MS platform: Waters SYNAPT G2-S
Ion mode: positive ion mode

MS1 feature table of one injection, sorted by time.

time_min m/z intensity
0.12 219.053 1.0e2
0.14 156.036 3.6e2
0.14 302.081 1.3e2
0.14 211.427 1.1e2
0.20 199.176 1.4e2
0.22 177.123 2.0e2
0.22 126.980 1.7e2
0.22 140.062 1.1e2
0.22 121.966 7.6e1
0.26 114.964 3.6e2
0.26 182.955 3.3e2
0.26 317.055 1.6e2
0.26 194.113 1.6e2
0.29 174.141 2.3e2
0.29 219.895 2.2e2
0.29 179.102 9.8e1
0.31 138.965 2.2e2
0.31 189.935 7.5e1
0.32 307.858 2.0e2
0.32 222.123 1.9e2
0.32 100.925 1.3e2
0.32 207.982 1.1e2
0.32 296.906 1.0e2
0.34 161.006 2.2e2
0.34 193.926 2.0e2
0.34 181.104 1.1e2
0.36 223.903 2.5e2
0.36 167.912 2.0e2
0.36 141.930 1.2e2
0.36 275.891 1.1e2
0.36 124.967 9.8e1
0.38 192.157 3.2e2
0.40 250.950 2.0e2
0.40 214.136 1.8e2
0.40 261.907 1.6e2
0.42 102.007 2.7e2
0.42 347.820 9.4e1
0.46 413.270 1.9e2
0.46 309.934 1.7e2
0.46 174.122 1.3e2
0.48 208.937 2.6e2
0.48 177.942 1.5e2
0.50 93.967 2.3e2
0.51 214.138 2.1e2
0.51 279.863 1.9e2
0.51 139.957 1.8e2
0.51 145.029 1.7e2
0.51 296.904 1.6e2
0.51 191.913 1.4e2
0.51 156.071 1.3e2
0.51 116.022 1.1e2
0.53 92.959 2.2e2
0.53 213.886 2.0e2
0.53 140.996 2.0e2
0.55 312.326 2.0e2
0.55 135.075 1.6e2
0.55 158.954 1.5e2
0.57 200.138 2.1e2
0.57 134.935 1.7e2
0.57 184.882 1.7e2
0.57 112.964 1.2e2
0.57 144.977 9.1e1
0.59 170.971 3.2e2
0.59 118.078 1.5e2
0.59 120.004 1.3e2
0.59 170.112 1.1e2
0.59 172.128 9.9e1
0.61 181.928 4.3e2
0.61 151.918 3.0e2
0.61 241.879 2.9e2
0.61 234.860 1.2e2
0.61 209.977 9.1e1
0.63 218.924 2.4e2
0.63 284.237 1.4e2
0.63 109.961 1.4e2
0.63 182.023 9.8e1
0.63 179.057 9.5e1
0.68 182.128 1.5e2
0.68 396.799 9.0e1
0.68 154.983 9.0e1
0.70 149.019 3.2e2
0.70 192.934 2.2e2
0.70 347.819 2.2e2
0.70 193.913 1.5e2
0.70 89.063 1.1e2
0.70 307.862 1.1e2
0.70 158.957 9.5e1
0.72 171.144 4.4e2
0.72 116.022 1.6e2
0.72 309.939 1.4e2
0.73 222.954 2.5e2
0.73 100.925 2.5e2
0.73 429.251 1.8e2
0.73 199.175 1.8e2
0.75 140.960 3.3e2
0.75 250.956 2.0e2
0.75 133.921 1.1e2
0.75 101.958 8.3e1
0.76 214.912 3.8e2
0.76 111.960 2.6e2
